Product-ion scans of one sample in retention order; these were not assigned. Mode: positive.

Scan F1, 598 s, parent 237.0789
-----
219.1939: 100
104.0321: 81
179.1378: 19
218.1993: 18
209.9416: 11
159.0621: 10
177.1785: 8
201.1917: 8
163.1587: 8
113.1329: 8
171.2193: 7
125.1438: 7
123.1255: 6
172.0618: 5
195.0847: 5
161.1604: 5
205.1743: 5
175.1917: 4
109.0474: 4
195.9569: 3
180.0860: 3
115.0382: 3
-----

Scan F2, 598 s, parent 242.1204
-----
224.1202: 100
182.0748: 60
199.9892: 40
225.0850: 30
196.0464: 17
214.2503: 15
223.1578: 15
196.9698: 6
201.2590: 5
157.9482: 5
81.0419: 5
108.0302: 4
137.9475: 4
166.9661: 4
183.1971: 3
211.2607: 3
126.1467: 3
205.2554: 3
-----

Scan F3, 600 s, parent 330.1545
-----
207.0547: 100
313.1857: 38
268.1955: 37
185.9659: 34
312.1827: 21
269.2470: 15
270.1047: 9
311.2216: 8
145.1001: 8
258.2674: 7
295.1577: 7
245.1125: 7
186.9247: 7
169.1066: 7
256.1787: 5
272.1639: 5
183.0099: 5
288.9528: 5
255.0986: 5
124.9799: 4
197.1571: 4
273.1984: 4
-----

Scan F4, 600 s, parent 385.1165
-----
163.0605: 100
281.0514: 23
181.0712: 20
299.0618: 19
149.0449: 12
237.0797: 5
297.0459: 5
385.1173: 4
147.0657: 2
-----

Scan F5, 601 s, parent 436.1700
-----
387.1277: 100
239.1684: 18
419.1343: 17
237.0692: 13
418.4756: 7
238.1101: 6
386.2404: 6
417.3118: 3
-----

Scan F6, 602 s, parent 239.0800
-----
221.1962: 100
193.1454: 39
197.1484: 36
177.0519: 32
162.0165: 23
212.1293: 21
88.9834: 16
207.0680: 12
84.0805: 12
126.9249: 12
220.1072: 12
111.1247: 12
165.1987: 11
211.1166: 9
181.9142: 7
180.9902: 7
125.0905: 6
143.1606: 6
161.0696: 5
195.1990: 4
97.1322: 4
168.0106: 3
-----

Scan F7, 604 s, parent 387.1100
-----
163.0605: 100
165.0570: 51
283.0483: 27
301.0590: 19
181.0710: 19
164.0600: 16
149.0449: 12
183.0671: 8
387.1147: 6
281.0515: 6
151.0417: 6
299.0405: 5
282.0516: 4
239.0765: 4
182.0711: 4
299.0646: 3
300.0613: 3
237.0798: 3
147.0651: 2
-----

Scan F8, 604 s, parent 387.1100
-----
163.0129: 100
164.9991: 61
164.0256: 32
283.1159: 7
181.0961: 5
183.0566: 4
182.1043: 2
-----

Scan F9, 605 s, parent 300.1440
-----
282.3299: 100
283.2488: 85
240.1060: 47
241.0818: 30
258.2263: 20
254.2189: 18
201.0667: 16
139.0937: 15
168.0675: 15
160.0323: 12
124.0710: 9
199.0908: 9
222.1443: 8
265.3217: 7
237.1979: 7
228.9901: 6
99.0254: 6
276.7175: 5
200.1274: 5
116.0856: 5
195.2003: 4
268.2195: 4
-----

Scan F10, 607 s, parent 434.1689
-----
385.0805: 100
237.0606: 32
416.9559: 18
-----

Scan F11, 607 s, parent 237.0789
-----
219.2237: 100
179.0719: 33
196.1193: 14
209.1889: 14
207.9731: 13
220.2070: 10
180.0935: 8
121.1018: 7
104.1078: 7
205.1494: 6
132.9916: 6
130.9947: 4
160.8958: 3
-----

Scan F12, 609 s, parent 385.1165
-----
163.0605: 100
281.0512: 25
181.0711: 21
299.0617: 16
149.0449: 12
237.0797: 5
297.0458: 4
385.1172: 4
147.0655: 2
-----

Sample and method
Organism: Homo sapiens
Acquired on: LTQ Velos ETD
Sample: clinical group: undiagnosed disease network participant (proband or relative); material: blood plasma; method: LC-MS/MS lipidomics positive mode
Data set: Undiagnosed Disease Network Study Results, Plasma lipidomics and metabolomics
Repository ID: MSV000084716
